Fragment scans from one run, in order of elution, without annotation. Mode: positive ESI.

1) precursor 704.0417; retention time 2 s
Mass         I
644.0120     1.000
645.0199     0.166
602.0189     0.145
685.9819     0.054
622.0212     0.052

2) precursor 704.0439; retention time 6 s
Mass         I
644.0114     1.000
645.0198     0.151
602.0233     0.135
603.0164     0.068
677.9918     0.043
522.8358     0.042

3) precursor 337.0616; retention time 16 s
Mass         I
337.0621     1.000
204.0243     0.817
279.0568     0.788
132.0034     0.501
203.0766     0.307
146.0191     0.301
178.0091     0.234
175.0448     0.191
233.0508     0.172
221.0903     0.147
231.0558     0.146
317.0557     0.125
261.0447     0.113
160.0334     0.109
289.0618     0.108
221.0496     0.106
138.0525     0.089
221.0227     0.078
253.0385     0.078
235.0695     0.077
271.0506     0.069
217.0533     0.066
247.0636     0.066
205.0275     0.059
203.0408     0.057
293.0699     0.057
164.0330     0.049
182.0452     0.045
190.0081     0.044
191.0745     0.043
135.0021     0.043
280.0580     0.041
281.0357     0.038
213.0473     0.037
103.9830     0.037
243.0569     0.037

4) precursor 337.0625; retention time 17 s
Mass         I
337.0628     1.000
279.0570     0.705
132.0026     0.583
204.0244     0.563
146.0191     0.419
169.0343     0.327
178.0088     0.312
203.0781     0.298
175.0457     0.276
138.0544     0.164
231.0562     0.149
205.0273     0.134
289.0617     0.128
160.0337     0.126
233.0542     0.121
280.0609     0.118
317.0546     0.117
221.0872     0.111
221.0501     0.110
189.0629     0.105
271.0457     0.102
191.0784     0.100
177.0648     0.093
235.0664     0.093
261.0499     0.092
141.0393     0.085
213.0425     0.082
103.9819     0.082
175.1176     0.078
136.0750     0.075
162.0492     0.075
253.0389     0.075
236.0782     0.073
147.0182     0.071
174.0444     0.069
203.0336     0.068

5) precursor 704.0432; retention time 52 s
Mass         I
644.0115     1.000
645.0157     0.190
622.0316     0.090
602.0151     0.089
86.0962      0.052

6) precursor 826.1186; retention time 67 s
Mass         I
622.0284     1.000
188.0709     0.336
623.0300     0.164
205.0975     0.163
189.0741     0.052
146.0591     0.029
206.1002     0.022
624.0391     0.021

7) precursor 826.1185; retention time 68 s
Mass         I
622.0291     1.000
188.0705     0.316
205.0979     0.145
623.0316     0.143
189.0743     0.048
624.0325     0.022
146.0595     0.022

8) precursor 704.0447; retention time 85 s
Mass         I
644.0103     1.000
645.0149     0.236
602.0257     0.103
622.0438     0.090
478.8461     0.049

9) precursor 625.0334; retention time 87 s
Mass         I
622.0292     1.000
623.0322     0.191
540.0065     0.125
477.9896     0.046
558.0170     0.041
393.9714     0.028
475.9943     0.026
455.9897     0.023

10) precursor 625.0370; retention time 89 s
Mass         I
622.0289     1.000
623.0323     0.189
540.0062     0.132
477.9905     0.052
558.0168     0.043
393.9721     0.030
475.9952     0.028
455.9881     0.024
541.0098     0.020

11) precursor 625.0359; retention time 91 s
Mass         I
622.0289     1.000
623.0316     0.195
540.0065     0.130
477.9898     0.047
558.0173     0.040
475.9947     0.030
393.9709     0.029
455.9885     0.024
413.9773     0.020

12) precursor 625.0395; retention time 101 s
Mass         I
622.0290     1.000
623.0319     0.186
540.0062     0.127
477.9901     0.046
558.0176     0.041
393.9717     0.029
475.9943     0.026
455.9875     0.026
413.9764     0.020

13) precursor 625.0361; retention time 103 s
Mass         I
622.0287     1.000
623.0319     0.191
540.0063     0.128
477.9897     0.049
558.0172     0.040
393.9717     0.031
475.9938     0.025
455.9888     0.025

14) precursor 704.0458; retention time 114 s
Mass         I
644.0099     1.000
645.0103     0.157
602.0182     0.082
622.0366     0.038
646.0005     0.036

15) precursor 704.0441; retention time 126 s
Mass         I
644.0104     1.000
645.0153     0.101
602.0262     0.087
644.9485     0.053
80.9477      0.035

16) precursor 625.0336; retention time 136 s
Mass         I
622.0286     1.000
623.0307     0.197
540.0063     0.111
477.9898     0.046
558.0173     0.037
475.9952     0.027
393.9718     0.025
455.9878     0.023

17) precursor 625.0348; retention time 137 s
Mass         I
622.0287     1.000
623.0317     0.186
540.0066     0.122
477.9913     0.044
558.0174     0.040
393.9703     0.029
475.9941     0.027
455.9882     0.025

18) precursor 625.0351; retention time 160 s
Mass         I
622.0286     1.000
623.0318     0.196
540.0064     0.123
477.9900     0.047
558.0173     0.042
393.9717     0.029
455.9877     0.028
475.9944     0.027

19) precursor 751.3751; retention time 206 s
Mass         I
751.3710     1.000
261.0920     0.107
622.0230     0.070
621.3351     0.054
608.3301     0.040
215.1414     0.036
276.1716     0.036
659.3176     0.030

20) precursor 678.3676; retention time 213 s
Mass         I
173.1289     1.000
642.3571     0.352
201.1236     0.344
258.1455     0.128
240.1352     0.126
643.3615     0.120
175.1204     0.118
339.2030     0.112
174.1293     0.094
327.1681     0.088
329.1811     0.066
625.3331     0.062
345.1766     0.061
101.0711     0.056
440.2498     0.054
432.2189     0.053
511.2800     0.051
86.0965      0.048
202.1261     0.045
415.1908     0.044
304.1624     0.039
211.1454     0.037
458.2615     0.036
226.1186     0.036
257.1238     0.036
341.1813     0.034
317.1820     0.032
212.1374     0.032
678.3765     0.032
186.0903     0.031
72.0803      0.030
128.1068     0.030
529.3043     0.030
430.2694     0.030
422.2431     0.028
309.1570     0.028

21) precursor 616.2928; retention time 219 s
Mass         I
540.0028     1.000
477.9908     0.474
558.0117     0.406
393.9693     0.383
413.9764     0.260
455.9825     0.251
475.9982     0.207
331.9564     0.189
120.0792     0.164
351.9530     0.130
457.9866     0.123
415.9716     0.120
548.6905     0.111
256.0968     0.105
269.9421     0.101
187.0732     0.097
329.9655     0.097
478.2573     0.096
378.7244     0.095
290.9274     0.087
608.3291     0.087
395.9845     0.086
145.0631     0.084
159.0788     0.082
185.0533     0.081
398.9651     0.080
329.1956     0.077
548.1879     0.077

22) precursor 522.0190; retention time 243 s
Mass         I
173.1279     1.000
110.0716     0.556
86.0961      0.271
175.1177     0.269
201.1268     0.196
201.0848     0.166
173.0903     0.146
102.0540     0.142
195.0867     0.098
272.1675     0.096
252.1092     0.094
112.0876     0.086
461.2643     0.085
365.1935     0.082
101.0695     0.073
240.1053     0.073
234.0983     0.069
167.0907     0.067
223.1578     0.067
178.1324     0.066
409.2291     0.065
128.1085     0.063
156.0847     0.057
371.1522     0.056
183.1125     0.056
120.0839     0.054
257.1228     0.054
252.1828     0.049
245.1406     0.049
386.1840     0.049
157.1067     0.048
128.0806     0.047
196.1106     0.046
137.0787     0.046
242.1145     0.045

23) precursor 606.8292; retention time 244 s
Mass         I
173.1282     1.000
86.0956      0.166
240.1352     0.131
183.1484     0.111
201.1231     0.109
128.1077     0.100
120.0817     0.096
129.0663     0.083
174.1312     0.078
72.0820      0.076
258.1407     0.075
101.0681     0.074
213.0947     0.071
158.0938     0.068
212.1016     0.064
110.0701     0.063
166.0580     0.057
130.0669     0.057
229.1293     0.057
341.2083     0.049
124.0411     0.045
271.1826     0.045
471.2523     0.044
570.9779     0.044
496.2480     0.043
185.0902     0.042
242.1467     0.042
564.9791     0.042
259.1492     0.042

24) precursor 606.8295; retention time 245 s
Mass         I
173.1291     1.000
201.1238     0.174
258.1469     0.142
174.1307     0.105
183.1526     0.102
175.1176     0.099
70.0661      0.085
145.0592     0.076
570.6360     0.072
186.0903     0.065
101.0725     0.065
212.1388     0.065
240.1343     0.063
570.9738     0.059
86.0952      0.059
257.1271     0.058
129.0650     0.056
155.1165     0.055
99.0576      0.053
117.0675     0.051
240.0885     0.050
129.1053     0.049
226.1142     0.049
397.1826     0.048

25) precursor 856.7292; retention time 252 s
Mass         I
344.1816     1.000
215.1395     0.625
187.1446     0.418
457.2693     0.343
585.2629     0.319
471.1808     0.290
585.7564     0.188
345.1798     0.185
359.1367     0.158
829.3095     0.122
155.0811     0.119
243.1360     0.108
212.1051     0.106
785.4019     0.100
472.2220     0.099
429.2715     0.094
188.1409     0.094
472.1845     0.091
458.2635     0.087
385.1305     0.086
830.3145     0.086
197.1302     0.082
216.1446     0.081
682.2865     0.081
641.8055     0.067
524.2822     0.066
638.3206     0.066
765.3098     0.064
213.0929     0.063
136.0758     0.061
86.0954      0.058
453.1708     0.058
576.2518     0.058
683.2714     0.057

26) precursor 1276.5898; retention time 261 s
Mass         I
344.1820     1.000
1169.5231    0.554
215.1399     0.398
1276.5911    0.357
1170.5244    0.357
1048.4664    0.280
1048.9647    0.275
471.1851     0.268
457.2682     0.240
345.1855     0.231
187.1429     0.199
1047.9635    0.197
1049.4620    0.141
1171.5291    0.131
472.1724     0.120
175.1175     0.111
957.4398     0.076
927.4334     0.067
429.2729     0.067
928.4323     0.063
1049.9562    0.063
926.4033     0.063
785.3923     0.062
326.1750     0.059
524.2820     0.056
927.3935     0.056
453.1659     0.054
458.2623     0.048
274.1881     0.045
269.1286     0.044
1105.4899    0.043
725.3844     0.042
356.1550     0.037
554.3181     0.037
958.4363     0.037
243.1309     0.037

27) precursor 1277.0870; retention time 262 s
Mass         I
344.1816     1.000
1169.5166    0.597
1277.0840    0.364
1048.9524    0.363
471.1877     0.343
215.1414     0.303
1170.5125    0.297
1048.4613    0.295
457.2712     0.266
345.1839     0.258
472.1649     0.181
187.1444     0.177
1049.4479    0.157
1171.5295    0.142
927.3774     0.120
1049.9498    0.107
175.1184     0.106
197.1271     0.095
356.1524     0.095
957.4297     0.095
343.1428     0.074
243.1334     0.072
458.2679     0.071
316.1832     0.070
274.1844     0.069
457.2242     0.061
958.4673     0.061
1047.9619    0.061
928.4308     0.057
216.1438     0.057
524.2814     0.054
1172.5272    0.054
644.0089     0.053
813.3511     0.053
1050.4773    0.051

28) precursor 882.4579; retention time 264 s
Mass         I
342.2383     1.000
249.1598     0.696
136.0753     0.529
211.1447     0.363
277.1556     0.360
86.0965      0.328
183.1499     0.245
343.2398     0.229
184.1540     0.180
443.2886     0.134
245.1858     0.133
334.1767     0.119
243.1089     0.113
250.1646     0.094
137.0810     0.081
342.1743     0.078
212.1463     0.072
312.1920     0.061
132.0770     0.059
882.4557     0.058
244.1165     0.053
352.1541     0.053
278.1598     0.048
576.2878     0.047
763.0617     0.047
448.2147     0.044
415.1537     0.044
403.2077     0.043
425.2571     0.043
283.1050     0.041
406.1691     0.041
440.2189     0.041
244.0913     0.040
172.0755     0.040
335.1137     0.040
622.0181     0.040

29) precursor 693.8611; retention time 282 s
Mass         I
120.0807     1.000
316.1662     0.389
187.1064     0.249
334.1724     0.243
159.1109     0.223
235.1071     0.221
233.1634     0.214
261.1614     0.177
207.1122     0.176
272.1626     0.153
411.2246     0.142
169.0976     0.142
540.2657     0.141
317.1709     0.123
254.1492     0.116
147.1120     0.110
243.1328     0.105
259.0938     0.100
201.1250     0.097
447.2561     0.096
248.1601     0.089
72.0799      0.087
121.0836     0.085
530.2473     0.084
208.1137     0.081
669.3107     0.079
86.0954      0.078
383.1932     0.074
670.3122     0.069
412.2368     0.067
372.1797     0.066
136.0796     0.065
512.2402     0.060
651.3043     0.060
234.1699     0.059
401.2094     0.057

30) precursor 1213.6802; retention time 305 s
Mass         I
1213.6838    1.000
591.3571     0.082
819.4582     0.064
381.2148     0.062
395.2364     0.058
623.3447     0.058
439.2536     0.046
169.1333     0.044
492.2847     0.034
592.3536     0.033
367.2400     0.030
563.3547     0.025
704.4350     0.023
624.3723     0.022

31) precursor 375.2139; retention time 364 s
Mass         I
302.1857     1.000
293.1862     0.659
292.2017     0.570
209.1303     0.502
275.1751     0.381
218.1291     0.317
303.1884     0.162
208.1449     0.153
126.0533     0.142
210.1108     0.142
262.2576     0.116
375.2115     0.108
131.0024     0.089
294.1958     0.086
357.1782     0.081
143.0872     0.079
358.2582     0.072
125.0728     0.065

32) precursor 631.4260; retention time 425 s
Mass         I
335.1900     1.000
353.2007     0.719
317.1787     0.327
336.1932     0.224
354.2043     0.160
318.1816     0.082
337.1985     0.033
595.3994     0.028
371.2123     0.021

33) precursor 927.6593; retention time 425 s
Mass         I
335.1905     1.000
353.2015     0.799
595.4030     0.517
317.1799     0.349
336.1939     0.240
596.4045     0.235
631.4274     0.206
354.2025     0.196
613.4153     0.184
371.2129     0.129
632.4271     0.089
341.2079     0.066
614.4214     0.060
318.1881     0.048
597.4076     0.035
615.4206     0.035
337.1881     0.026
339.1890     0.025
357.1917     0.023
355.2115     0.022
319.1804     0.021
353.1399     0.021
372.2145     0.021
376.2004     0.021
595.3454     0.021

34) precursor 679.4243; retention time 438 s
Mass         I
359.1891     1.000
341.1800     0.658
377.2015     0.372
360.1940     0.222
378.2057     0.098
342.1843     0.069
365.1812     0.034
365.2120     0.033
343.2249     0.031
367.2195     0.024
343.1920     0.024
363.1856     0.023
379.2076     0.022

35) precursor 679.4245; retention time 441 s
Mass         I
341.1792     1.000
359.1901     0.865
361.2045     0.299
342.1823     0.212
377.2006     0.170
360.1931     0.158
379.2158     0.130
343.1930     0.096
378.2066     0.052
367.2260     0.042
362.2106     0.030
344.2033     0.025
357.1411     0.024
344.2322     0.020

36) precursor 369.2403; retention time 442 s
Mass         I
220.1347     1.000
145.1000     0.620
157.0997     0.616
133.1004     0.592
109.1019     0.510
367.2194     0.506
190.1202     0.482
131.0881     0.457
107.0853     0.437
260.1655     0.437
95.0873      0.425
105.0698     0.412
121.0858     0.412
129.0712     0.408
187.1509     0.392
201.1592     0.363
246.1852     0.363
93.0695      0.359
119.0873     0.359
81.0689      0.347
79.0550      0.343
117.0719     0.343
160.1173     0.343
183.1160     0.322
261.1798     0.314
184.1151     0.310

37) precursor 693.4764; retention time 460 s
Mass         I
693.4763     1.000
693.3365     0.011

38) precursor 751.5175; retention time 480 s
Mass         I
751.5192     1.000

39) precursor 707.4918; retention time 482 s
Mass         I
707.4916     1.000

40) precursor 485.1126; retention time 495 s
Mass         I
485.1119     1.000
228.0369     0.065

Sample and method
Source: Homo sapiens
Instrument: maXis
Study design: Plasma from people with and without HIV, with and without major depressive disorder (MDD), was analysed to test a low-biomass protocol. Groups cross HIV status, AIDS status and MDD history, with extraction blanks run on two plates.
Sample: material: blood plasma; clinical group: HIV-, Lifetime MDD
Title: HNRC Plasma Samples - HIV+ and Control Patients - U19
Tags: U19, HIV, Depression, Human, Plasma, HNRC
